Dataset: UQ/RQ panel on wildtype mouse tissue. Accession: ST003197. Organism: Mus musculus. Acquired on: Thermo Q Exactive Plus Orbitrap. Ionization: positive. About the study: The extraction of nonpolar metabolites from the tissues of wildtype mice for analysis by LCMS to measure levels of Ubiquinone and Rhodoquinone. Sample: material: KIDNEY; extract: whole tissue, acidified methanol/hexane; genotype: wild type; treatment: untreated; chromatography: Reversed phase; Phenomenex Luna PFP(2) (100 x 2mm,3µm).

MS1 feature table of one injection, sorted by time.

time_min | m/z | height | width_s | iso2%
11.19 | 798.542 | 2.6e4 | 9 | -
11.20 | 890.576 | 2.2e4 | 2 | -
11.21 | 802.443 | 2.1e4 | 1 | -
11.21 | 867.466 | 2.5e4 | 1 | -
11.21 | 706.592 | 2.5e4 | 13 | -
11.22 | 817.574 | 1.9e4 | 1 | -
11.22 | 781.562 | 2.0e4 | 7 | -
11.22 | 826.477 | 1.7e4 | 9 | -
11.23 | 864.447 | 1.9e4 | 24 | -
11.23 | 747.522 | 4.8e4 | 1 | -
11.23 | 840.577 | 1.9e4 | 1 | -
11.23 | 829.549 | 2.6e4 | 4 | -
11.24 | 890.570 | 1.8e4 | 2 | -
11.24 | 874.465 | 2.8e4 | 3 | -
11.24 | 811.520 | 1.8e4 | 16 | -
11.24 | 770.523 | 6.0e4 | 8 | -
11.24 | 828.544 | 4.2e4 | 2 | -
11.24 | 867.455 | 2.5e4 | 11 | -
11.24 | 706.583 | 2.4e4 | 3 | -
11.25 | 820.599 | 2.0e4 | 1 | -
11.26 | 770.535 | 5.6e4 | 4 | -
11.27 | 892.502 | 1.9e4 | 5 | -
11.27 | 800.560 | 2.1e4 | 2 | -
11.28 | 820.607 | 1.7e4 | 1 | -
11.28 | 882.495 | 2.2e4 | 17 | -
11.28 | 829.572 | 2.7e4 | 4 | -
11.29 | 747.502 | 5.7e4 | 3 | -
11.29 | 810.504 | 2.8e4 | 5 | -
11.30 | 883.530 | 2.3e4 | 2 | -
11.30 | 902.593 | 2.6e4 | 8 | -
11.31 | 747.521 | 5.1e4 | 2 | -
11.31 | 867.470 | 2.1e4 | 1 | -
11.31 | 811.651 | 2.0e4 | 3 | -
11.33 | 858.518 | 3.0e4 | 2 | -
11.33 | 867.459 | 2.4e4 | 2 | -
11.33 | 781.578 | 1.7e4 | 2 | -
11.33 | 864.432 | 1.9e4 | 1 | -
11.33 | 941.484 | 3.3e4 | 29 | -
11.34 | 885.552 | 2.6e4 | 17 | -
11.35 | 814.558 | 6.7e4 | 8 | -
